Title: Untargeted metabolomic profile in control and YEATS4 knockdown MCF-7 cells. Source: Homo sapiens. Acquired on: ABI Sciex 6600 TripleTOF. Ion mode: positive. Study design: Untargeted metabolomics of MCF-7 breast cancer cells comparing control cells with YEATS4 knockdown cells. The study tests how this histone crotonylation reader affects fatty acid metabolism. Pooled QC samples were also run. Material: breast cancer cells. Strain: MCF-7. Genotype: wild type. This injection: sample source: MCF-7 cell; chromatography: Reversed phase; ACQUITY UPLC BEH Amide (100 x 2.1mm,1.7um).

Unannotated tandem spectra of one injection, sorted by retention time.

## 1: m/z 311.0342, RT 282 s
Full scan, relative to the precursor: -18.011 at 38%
57.073(135)
112.007(135)
122.076(456)
123.076(135)
124.012(271)
156.000(445)
163.974(475)
170.067(271)
172.062(999)
190.078(902)

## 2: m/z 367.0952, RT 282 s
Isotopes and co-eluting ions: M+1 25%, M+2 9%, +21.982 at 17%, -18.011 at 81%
112.010(363)
124.011(117)
147.993(157)
156.002(999)
174.012(157)
220.034(856)
238.050(117)
244.171(117)
293.092(117)
337.073(196)

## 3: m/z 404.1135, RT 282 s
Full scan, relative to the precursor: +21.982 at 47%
112.013(400)
156.006(400)
196.036(599)
213.067(999)
220.038(400)
225.116(400)
253.974(599)
257.112(599)
283.990(599)
337.086(400)

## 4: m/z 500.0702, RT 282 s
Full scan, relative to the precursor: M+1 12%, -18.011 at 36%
70.068(200)
112.009(200)
267.006(400)
310.999(400)
341.004(999)
353.001(400)
371.025(999)
401.158(400)
438.188(400)
440.125(400)

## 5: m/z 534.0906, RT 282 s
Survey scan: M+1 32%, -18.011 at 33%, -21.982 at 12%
70.058(250)
82.111(250)
117.018(250)
133.085(250)
169.212(250)
184.083(500)
375.029(749)
405.049(500)
473.993(500)
534.095(999)

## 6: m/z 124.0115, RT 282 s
42.034(999)
43.033(28)
54.991(56)
56.893(28)
78.046(28)
80.056(28)
82.999(536)
101.015(56)
111.010(112)
119.001(28)

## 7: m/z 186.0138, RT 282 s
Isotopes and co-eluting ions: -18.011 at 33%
41.006(200)
55.938(200)
70.075(200)
70.903(400)
75.943(200)
81.051(200)
85.000(999)
102.968(400)
103.975(400)
113.003(400)

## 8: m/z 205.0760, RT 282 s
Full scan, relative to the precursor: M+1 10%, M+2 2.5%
56.967(283)
85.029(354)
86.035(213)
91.060(213)
118.068(919)
132.085(283)
143.076(283)
144.085(474)
146.067(999)
170.067(283)

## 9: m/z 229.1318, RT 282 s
58.066(147)
60.083(179)
70.068(915)
96.084(58)
110.075(42)
111.080(74)
114.057(145)
116.074(61)
124.078(101)
142.090(999)

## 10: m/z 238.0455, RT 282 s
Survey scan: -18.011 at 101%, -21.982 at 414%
56.966(735)
70.068(411)
72.962(406)
94.003(133)
110.032(221)
125.077(177)
126.025(346)
142.091(999)
156.036(507)
229.164(491)

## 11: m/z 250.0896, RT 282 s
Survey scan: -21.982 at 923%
56.967(500)
58.036(500)
70.067(500)
72.087(500)
87.048(999)
102.056(999)
140.010(999)
147.061(999)
186.121(999)
232.073(999)

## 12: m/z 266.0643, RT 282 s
45.044(500)
57.035(500)
59.054(500)
83.004(500)
84.080(500)
87.048(999)
96.082(500)
115.079(999)
122.078(999)
163.971(999)

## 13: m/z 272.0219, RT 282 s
57.946(250)
69.033(250)
70.067(999)
72.083(500)
75.030(250)
88.088(250)
98.978(999)
128.010(500)
154.933(749)
184.952(500)

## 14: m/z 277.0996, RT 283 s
55.059(98)
56.965(98)
70.065(98)
85.034(196)
86.100(196)
98.978(999)
115.079(294)
157.043(196)
214.967(196)
277.103(490)

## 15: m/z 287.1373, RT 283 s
56.968(334)
72.936(111)
98.979(223)
110.076(557)
124.011(999)
156.039(445)
170.056(334)
174.049(334)
214.110(334)
277.101(223)

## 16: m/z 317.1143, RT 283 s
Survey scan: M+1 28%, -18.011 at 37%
72.086(313)
98.979(783)
124.011(313)
147.086(470)
156.037(999)
170.053(313)
174.049(313)
200.087(626)
216.062(783)
256.982(313)

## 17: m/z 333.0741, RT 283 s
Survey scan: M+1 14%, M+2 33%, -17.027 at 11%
98.978(999)
112.006(400)
114.069(400)
147.081(400)
156.037(799)
174.053(400)
216.066(400)
273.122(799)
303.004(400)
311.296(400)

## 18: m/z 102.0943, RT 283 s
41.041(260)
42.033(104)
43.056(104)
43.930(45)
44.979(52)
46.995(104)
56.052(104)
58.067(999)
59.077(104)
74.018(52)

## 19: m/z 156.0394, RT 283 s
42.035(70)
54.036(70)
56.051(175)
56.965(175)
58.069(70)
68.051(70)
82.057(140)
83.064(920)
93.049(392)
110.075(999)

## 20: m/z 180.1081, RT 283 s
41.039(76)
43.019(114)
45.037(152)
56.965(256)
73.030(261)
93.062(286)
108.081(999)
121.092(114)
134.099(114)
180.110(526)

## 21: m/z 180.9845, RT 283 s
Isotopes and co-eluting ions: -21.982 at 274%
54.986(79)
71.953(38)
98.978(999)

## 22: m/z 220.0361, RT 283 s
56.969(666)
85.050(666)
87.036(666)
98.982(666)
102.971(666)
115.060(666)
131.058(666)
136.116(666)
157.084(666)
206.020(999)

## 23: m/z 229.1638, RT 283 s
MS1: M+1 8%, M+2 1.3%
58.066(189)
60.083(176)
68.050(42)
70.067(875)
114.060(80)
116.077(39)
124.081(78)
142.090(999)
170.088(42)
229.164(694)

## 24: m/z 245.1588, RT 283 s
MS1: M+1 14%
58.066(137)
60.084(276)
70.067(999)
100.078(266)
102.975(110)
114.059(162)
124.078(137)
142.091(176)
229.162(212)
245.156(839)

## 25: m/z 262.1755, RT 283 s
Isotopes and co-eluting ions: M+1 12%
55.055(41)
60.081(70)
85.030(999)
101.062(31)
103.042(97)
203.104(23)
262.178(34)

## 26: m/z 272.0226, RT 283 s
70.063(498)
75.032(332)
85.029(999)
98.976(498)
101.063(332)
112.924(498)
154.937(663)
156.952(332)
169.141(332)
172.946(332)

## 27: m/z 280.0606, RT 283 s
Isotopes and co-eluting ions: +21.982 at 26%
56.968(262)
57.070(539)
98.978(824)
147.988(437)
149.029(999)
150.029(807)
174.021(350)
202.023(350)
206.024(350)
220.034(887)

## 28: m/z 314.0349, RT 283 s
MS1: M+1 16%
72.086(94)
72.962(94)
98.978(94)
139.014(94)
150.028(94)
156.037(999)
173.064(94)
174.055(140)
214.956(395)
273.122(249)

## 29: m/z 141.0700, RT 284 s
40.928(37)
42.034(112)
68.050(75)
71.955(112)
81.046(150)
83.004(75)
95.064(999)
96.069(75)
99.987(112)
141.070(75)

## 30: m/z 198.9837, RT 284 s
55.058(65)
56.969(129)
57.941(65)
68.050(129)
83.005(129)
85.942(129)
98.979(999)
99.984(129)
126.973(194)
144.960(194)

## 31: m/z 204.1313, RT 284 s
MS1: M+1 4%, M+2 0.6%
60.083(52)
85.032(999)

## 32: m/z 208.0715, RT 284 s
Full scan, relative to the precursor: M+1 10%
60.083(28)
85.030(999)

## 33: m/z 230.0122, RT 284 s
54.985(81)
56.966(81)
58.064(81)
60.082(81)
70.068(809)
71.069(122)
98.979(999)
125.080(163)
142.093(163)
143.090(229)

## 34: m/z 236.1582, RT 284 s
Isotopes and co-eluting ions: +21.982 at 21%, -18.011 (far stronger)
69.070(333)
70.067(333)
72.081(666)
73.108(333)
84.082(333)
98.976(999)
104.076(999)
154.072(666)
172.139(666)
190.148(666)

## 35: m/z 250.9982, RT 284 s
59.049(400)
83.883(200)
86.101(200)
91.881(200)
94.109(200)
98.978(400)
105.937(200)
107.014(200)
196.968(599)
223.990(999)

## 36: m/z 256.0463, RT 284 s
45.034(145)
55.904(145)
56.970(145)
72.962(290)
79.869(145)
89.063(145)
98.979(999)
154.940(726)
196.962(290)
214.964(436)

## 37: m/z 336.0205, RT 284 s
42.912(333)
51.060(333)
54.928(333)
84.046(333)
98.978(666)
156.039(666)
211.960(666)
216.058(999)
278.907(666)
295.107(666)

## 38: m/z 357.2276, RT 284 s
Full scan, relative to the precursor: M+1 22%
70.067(861)
86.096(152)
87.044(304)
98.979(152)
115.053(152)
158.086(304)
169.141(304)
171.117(304)
256.975(999)
272.022(304)

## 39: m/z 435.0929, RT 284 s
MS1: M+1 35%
60.030(250)
86.090(250)
87.988(250)
133.973(250)
147.086(250)
151.062(500)
287.046(500)
315.049(500)
375.075(749)
435.092(999)

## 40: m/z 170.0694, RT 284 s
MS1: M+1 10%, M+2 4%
65.041(323)
70.997(161)
94.068(161)
97.019(161)
99.031(242)
138.043(403)
139.049(999)
140.058(161)
152.059(323)
170.066(323)

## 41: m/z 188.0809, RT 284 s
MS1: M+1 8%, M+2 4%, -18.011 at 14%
58.997(117)
72.083(176)
99.031(234)
100.075(176)
107.077(293)
124.034(176)
139.049(999)
140.056(234)
152.057(824)
170.069(677)

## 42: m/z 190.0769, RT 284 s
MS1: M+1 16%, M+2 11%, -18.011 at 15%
41.038(999)
57.060(500)
69.013(500)
70.993(500)
98.992(500)
100.077(500)
112.077(500)
130.072(500)
141.044(999)
170.064(999)

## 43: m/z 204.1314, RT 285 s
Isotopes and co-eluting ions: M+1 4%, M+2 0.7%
43.019(23)
57.035(23)
60.083(96)
85.037(999)
144.107(24)

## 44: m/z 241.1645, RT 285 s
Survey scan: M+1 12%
58.066(94)
60.082(42)
84.083(60)
85.032(999)
98.978(140)
128.110(25)
144.109(32)
196.105(49)
241.163(514)

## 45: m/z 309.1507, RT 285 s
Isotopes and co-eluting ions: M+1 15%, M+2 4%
81.048(31)
122.074(473)
140.055(36)
170.069(999)
188.080(345)
241.165(85)

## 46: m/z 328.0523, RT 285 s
81.046(44)
83.976(44)
122.076(363)
140.058(44)
150.053(44)
156.037(128)
170.069(999)
188.078(438)
214.960(109)
287.137(109)

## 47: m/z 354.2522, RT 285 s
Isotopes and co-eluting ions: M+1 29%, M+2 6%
58.069(288)
60.917(144)
86.086(144)
94.072(144)
98.057(144)
103.859(144)
128.108(144)
156.041(288)
272.022(288)
354.257(999)

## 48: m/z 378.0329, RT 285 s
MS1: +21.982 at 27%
54.979(500)
145.162(500)
147.988(999)
179.114(500)
197.031(999)
205.786(500)
220.038(999)
333.024(999)
337.130(999)
354.257(999)

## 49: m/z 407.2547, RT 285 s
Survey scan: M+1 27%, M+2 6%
60.082(39)
85.032(120)
145.053(60)
204.132(999)

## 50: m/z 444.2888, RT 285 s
60.082(46)
85.030(95)
144.107(30)
145.062(30)
204.128(999)
240.988(30)
241.163(86)
403.066(30)

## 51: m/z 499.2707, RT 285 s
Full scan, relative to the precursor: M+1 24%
74.064(333)
85.032(333)
110.073(666)
167.901(333)
200.011(333)
204.128(999)
249.106(666)
368.175(666)
481.254(999)
499.273(999)

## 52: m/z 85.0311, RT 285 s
41.041(214)
42.036(999)
43.019(214)
44.999(250)
47.966(214)
49.925(214)
52.914(214)
53.067(214)
57.039(250)
85.032(250)

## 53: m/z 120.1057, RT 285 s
43.019(63)
44.050(42)
55.055(63)
58.066(756)
59.073(380)
60.081(63)
77.041(361)
91.054(104)
102.093(999)
103.055(387)

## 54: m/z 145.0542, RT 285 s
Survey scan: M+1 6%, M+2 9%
42.035(333)
48.914(333)
58.070(666)
59.076(333)
62.929(999)
84.082(666)
85.033(666)
90.932(333)
91.053(333)
96.945(333)

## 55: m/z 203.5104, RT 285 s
60.083(42)
85.032(999)

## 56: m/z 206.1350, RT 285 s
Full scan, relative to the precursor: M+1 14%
43.019(24)
60.083(98)
61.085(31)
82.999(22)
85.032(999)
86.034(370)
87.035(630)
144.105(29)

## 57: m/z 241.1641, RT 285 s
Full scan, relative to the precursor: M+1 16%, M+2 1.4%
58.066(187)
70.065(37)
84.082(110)
98.097(17)
98.978(195)
128.108(57)
144.105(20)
168.107(19)
196.107(81)
241.165(999)

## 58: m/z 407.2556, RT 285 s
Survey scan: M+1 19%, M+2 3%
60.081(22)
85.030(99)
145.053(47)
204.130(999)

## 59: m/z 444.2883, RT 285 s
85.030(93)
145.052(37)
204.130(999)
241.165(77)

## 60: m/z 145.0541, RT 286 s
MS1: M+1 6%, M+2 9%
43.019(398)
52.026(133)
52.953(133)
57.009(133)
58.070(133)
62.931(999)
85.033(398)
91.056(266)
102.974(266)
131.966(266)

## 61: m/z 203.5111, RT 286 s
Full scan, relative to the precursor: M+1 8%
60.083(39)
85.032(999)

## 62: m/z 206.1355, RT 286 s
43.018(25)
57.034(30)
60.083(93)
61.086(24)
85.030(999)
86.034(342)
87.035(604)
144.105(26)

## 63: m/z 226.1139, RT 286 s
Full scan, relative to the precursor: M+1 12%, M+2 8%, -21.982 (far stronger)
60.081(185)
79.056(246)
83.998(246)
85.030(849)
86.035(308)
87.035(731)
101.010(185)
102.968(999)
120.060(308)
125.032(246)

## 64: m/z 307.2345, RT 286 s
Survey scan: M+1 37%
104.111(999)

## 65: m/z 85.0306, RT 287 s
41.039(144)
41.928(50)
42.036(999)
43.020(189)
44.013(95)
44.999(544)
54.000(50)
57.035(144)
64.973(50)
85.030(239)

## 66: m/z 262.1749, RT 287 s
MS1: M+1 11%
59.050(72)
60.082(64)
85.030(999)
144.107(43)
145.055(52)
262.176(34)

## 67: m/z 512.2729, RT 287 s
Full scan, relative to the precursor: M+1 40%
60.082(21)
85.030(122)
122.071(21)
145.058(28)
188.082(198)
204.128(999)
262.173(21)
309.145(21)

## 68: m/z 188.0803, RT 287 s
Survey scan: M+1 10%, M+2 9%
58.996(108)
65.041(182)
72.083(171)
99.028(385)
106.070(88)
107.076(289)
139.049(999)
140.058(400)
152.057(534)
170.068(973)

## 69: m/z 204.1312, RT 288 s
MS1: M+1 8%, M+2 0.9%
60.083(56)
85.032(999)

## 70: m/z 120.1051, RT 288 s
43.019(104)
58.066(807)
59.076(382)
60.083(105)
61.032(32)
72.081(32)
77.041(106)
91.058(32)
102.095(999)
103.057(103)

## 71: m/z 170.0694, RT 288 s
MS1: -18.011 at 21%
65.039(128)
83.063(77)
96.069(102)
97.017(102)
107.077(128)
124.089(128)
138.041(128)
139.049(999)
152.057(206)
170.068(248)

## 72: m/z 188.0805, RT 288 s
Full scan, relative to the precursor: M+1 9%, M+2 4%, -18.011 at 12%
58.996(105)
65.042(105)
72.084(105)
99.031(259)
107.074(105)
118.068(84)
139.049(876)
140.055(357)
152.059(502)
170.068(999)

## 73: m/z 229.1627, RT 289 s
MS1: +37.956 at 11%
44.051(96)
56.964(96)
60.083(160)
69.071(244)
70.065(999)
82.001(128)
86.098(523)
116.074(334)
142.093(383)
229.166(500)

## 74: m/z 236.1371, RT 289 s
56.964(137)
58.066(137)
60.086(206)
70.065(137)
86.099(137)
105.074(206)
131.052(999)
136.010(274)
149.062(343)
190.154(274)

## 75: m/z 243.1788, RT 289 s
58.066(120)
72.082(34)
84.084(56)
98.975(27)
100.980(20)
116.111(27)
197.171(999)
198.111(20)
243.179(586)

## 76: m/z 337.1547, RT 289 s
98.983(189)
147.986(378)
154.090(612)
156.036(189)
159.001(378)
182.090(472)
188.011(189)
197.177(472)
220.036(999)
243.177(378)

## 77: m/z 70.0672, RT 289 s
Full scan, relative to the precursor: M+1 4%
41.041(52)
42.039(18)
43.056(83)
44.052(26)
45.906(8)
53.041(18)
54.003(9)
55.009(9)
68.051(131)
70.067(999)

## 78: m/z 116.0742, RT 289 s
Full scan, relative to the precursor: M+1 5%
70.068(999)

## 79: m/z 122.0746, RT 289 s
70.067(999)

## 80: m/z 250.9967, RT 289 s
52.017(200)
59.050(400)
70.068(400)
79.031(200)
84.084(400)
90.971(200)
132.995(200)
135.116(200)
196.970(400)
223.988(999)

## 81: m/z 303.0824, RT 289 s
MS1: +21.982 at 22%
56.965(143)
68.999(48)
70.065(143)
75.897(48)
82.003(48)
85.026(48)
86.099(143)
127.043(999)
188.013(191)
221.040(95)

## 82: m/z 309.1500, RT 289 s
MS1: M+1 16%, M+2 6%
81.046(43)
122.075(488)
140.058(43)
170.069(999)
188.080(368)

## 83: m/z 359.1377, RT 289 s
81.049(47)
115.079(31)
116.077(47)
122.075(361)
140.058(47)
170.068(999)
188.080(553)
240.108(31)
341.121(31)
359.136(110)

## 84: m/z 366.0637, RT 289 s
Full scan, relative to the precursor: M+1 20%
70.065(398)
73.075(61)
110.075(31)
116.071(999)
117.079(31)
120.074(61)
156.080(31)
171.081(31)
325.051(61)
359.144(61)

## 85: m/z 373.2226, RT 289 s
70.069(999)
84.080(200)
86.099(799)
95.989(200)
116.071(599)
127.091(400)
155.084(999)
160.039(599)
240.180(400)
286.185(400)

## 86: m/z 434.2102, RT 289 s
83.114(107)
86.096(107)
116.077(320)
202.131(213)
204.034(213)
253.112(213)
288.064(213)
319.123(999)
337.148(213)
375.054(213)

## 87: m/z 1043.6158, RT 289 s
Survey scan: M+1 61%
67.040(167)
79.011(167)
96.076(167)
100.874(167)
122.152(167)
319.116(334)
684.442(334)
812.465(334)
911.559(999)
930.577(334)

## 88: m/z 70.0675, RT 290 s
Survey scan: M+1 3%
41.040(85)
42.035(34)
43.056(84)
44.051(26)
53.044(14)
54.037(9)
68.051(79)
70.067(999)

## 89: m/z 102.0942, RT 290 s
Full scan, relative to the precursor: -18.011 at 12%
41.041(85)
42.035(85)
43.055(57)
44.051(57)
44.979(28)
46.996(28)
58.067(999)
59.076(273)
70.066(354)
102.093(57)

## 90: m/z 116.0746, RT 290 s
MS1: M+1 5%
43.055(27)
68.051(24)
70.071(999)

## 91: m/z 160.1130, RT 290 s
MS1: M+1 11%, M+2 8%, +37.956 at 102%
70.067(999)

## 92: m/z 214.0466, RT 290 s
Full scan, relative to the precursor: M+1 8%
54.988(25)
56.966(67)
70.067(318)
71.952(33)
72.959(33)
98.979(999)
105.999(59)
136.010(127)
152.007(33)
154.022(33)

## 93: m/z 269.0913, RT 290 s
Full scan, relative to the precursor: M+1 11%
56.965(64)
70.067(481)
72.963(39)
98.982(39)
105.998(192)
136.008(301)
152.008(87)
154.022(999)
172.040(49)
269.093(228)

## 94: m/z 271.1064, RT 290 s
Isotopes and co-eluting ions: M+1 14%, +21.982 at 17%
56.965(336)
70.067(420)
83.976(252)
98.980(252)
136.010(680)
154.022(999)
156.036(420)
198.070(168)
223.090(168)
271.107(168)

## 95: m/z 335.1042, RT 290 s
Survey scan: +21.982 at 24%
56.964(400)
70.068(400)
116.065(400)
127.115(400)
147.988(599)
154.023(599)
156.039(400)
202.022(400)
220.036(999)
271.105(400)

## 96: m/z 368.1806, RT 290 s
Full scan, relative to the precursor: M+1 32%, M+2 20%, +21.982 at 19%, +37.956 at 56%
70.068(30)
116.076(84)
189.092(30)
207.107(30)
235.095(88)
253.112(999)
271.126(40)

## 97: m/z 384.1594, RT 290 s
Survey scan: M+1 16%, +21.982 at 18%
116.071(78)
154.023(97)
251.077(26)
253.115(22)
269.093(999)
287.106(58)

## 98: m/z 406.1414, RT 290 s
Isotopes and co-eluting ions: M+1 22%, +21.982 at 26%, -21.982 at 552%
70.067(35)
116.074(130)
117.077(35)
138.058(35)
194.017(35)
251.080(35)
269.091(584)
287.111(47)
291.075(999)
309.086(59)

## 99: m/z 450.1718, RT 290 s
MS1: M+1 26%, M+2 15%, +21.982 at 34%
138.061(44)
154.025(29)
214.047(29)
215.049(29)
220.034(73)
269.091(73)
275.095(180)
291.073(130)
317.096(143)
335.105(999)

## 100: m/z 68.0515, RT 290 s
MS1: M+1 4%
40.444(112)
41.040(521)
42.037(112)
43.963(112)
46.076(112)
47.019(112)
52.390(130)
53.007(130)
62.115(130)
68.053(999)

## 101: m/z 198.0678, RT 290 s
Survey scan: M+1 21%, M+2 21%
54.985(70)
56.966(70)
70.067(909)
82.998(35)
96.055(35)
97.001(35)
98.980(999)
111.006(70)
152.060(105)
198.068(70)

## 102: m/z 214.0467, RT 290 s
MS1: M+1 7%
54.986(72)
56.965(84)
70.067(282)
72.959(25)
98.978(999)
136.011(107)
152.005(25)
154.023(43)

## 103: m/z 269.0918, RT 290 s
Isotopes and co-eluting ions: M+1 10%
56.966(120)
70.066(687)
72.962(81)
98.979(92)
105.999(195)
136.010(408)
152.008(268)
154.022(999)
172.032(73)
269.093(206)

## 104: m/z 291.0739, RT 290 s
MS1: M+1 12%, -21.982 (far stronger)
70.067(459)
79.982(229)
98.975(229)
105.996(229)
136.011(344)
152.008(229)
154.020(999)
170.053(229)
172.034(229)
176.005(344)

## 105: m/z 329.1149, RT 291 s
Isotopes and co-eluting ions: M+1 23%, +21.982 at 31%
70.068(191)
98.979(283)
136.007(160)
154.023(353)
168.039(79)
214.047(999)
223.084(48)
251.077(108)
269.091(630)
287.102(63)

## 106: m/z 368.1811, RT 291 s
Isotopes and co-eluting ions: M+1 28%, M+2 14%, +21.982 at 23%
70.068(46)
116.076(40)
207.101(26)
214.051(33)
235.104(158)
253.112(999)
269.091(44)
271.121(93)

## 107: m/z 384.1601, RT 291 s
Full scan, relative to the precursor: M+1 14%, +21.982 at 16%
70.067(45)
116.073(58)
154.023(74)
251.086(25)
269.091(999)
287.106(45)

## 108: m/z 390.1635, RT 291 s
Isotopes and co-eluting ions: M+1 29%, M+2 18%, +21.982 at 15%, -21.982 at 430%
70.066(27)
116.073(27)
136.013(41)
154.029(27)
160.034(27)
178.042(55)
251.080(41)
269.091(999)
275.095(630)
287.111(41)

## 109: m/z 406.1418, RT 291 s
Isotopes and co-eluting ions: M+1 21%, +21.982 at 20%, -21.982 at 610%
138.056(26)
275.097(28)
291.075(999)
309.084(29)

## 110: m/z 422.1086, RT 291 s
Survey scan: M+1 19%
101.037(24)
116.077(96)
138.060(24)
154.079(24)
191.980(24)
291.073(395)
307.046(72)
309.079(48)
325.056(96)
422.111(999)

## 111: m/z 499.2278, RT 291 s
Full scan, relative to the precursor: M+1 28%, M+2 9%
269.093(999)
287.102(34)
384.158(268)
422.111(42)

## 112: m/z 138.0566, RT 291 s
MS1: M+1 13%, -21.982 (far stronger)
47.996(428)
49.924(428)
50.059(428)
52.910(428)
56.019(428)
57.005(428)
61.891(428)
63.040(428)
69.053(999)
80.055(500)

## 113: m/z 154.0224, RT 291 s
41.911(428)
45.041(428)
68.029(500)
109.029(500)
111.094(999)
118.071(999)
118.993(500)
121.944(500)
125.074(500)
138.145(500)

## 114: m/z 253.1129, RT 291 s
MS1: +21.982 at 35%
70.067(999)
82.086(250)
96.067(250)
98.061(250)
136.015(500)
138.041(250)
152.017(250)
154.023(250)
189.097(500)
210.036(250)

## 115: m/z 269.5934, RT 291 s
56.967(480)
70.064(922)
71.071(240)
81.997(240)
105.998(480)
116.076(240)
136.011(480)
154.025(999)
155.024(480)
172.948(480)

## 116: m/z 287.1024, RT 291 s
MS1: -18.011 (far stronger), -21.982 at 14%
56.051(500)
56.961(500)
70.065(999)
71.073(999)
71.971(500)
116.071(999)
116.983(500)
154.025(999)
223.090(999)
269.093(999)

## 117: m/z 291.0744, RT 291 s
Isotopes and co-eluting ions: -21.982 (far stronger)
70.065(500)
84.980(500)
86.040(500)
110.069(500)
116.074(999)
157.008(999)
159.036(500)
168.141(500)
171.038(500)
194.022(999)

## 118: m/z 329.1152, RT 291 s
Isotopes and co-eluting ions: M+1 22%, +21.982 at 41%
70.064(247)
98.976(229)
136.011(102)
154.022(411)
168.043(114)
172.036(82)
214.044(999)
223.086(61)
269.095(687)
271.102(82)
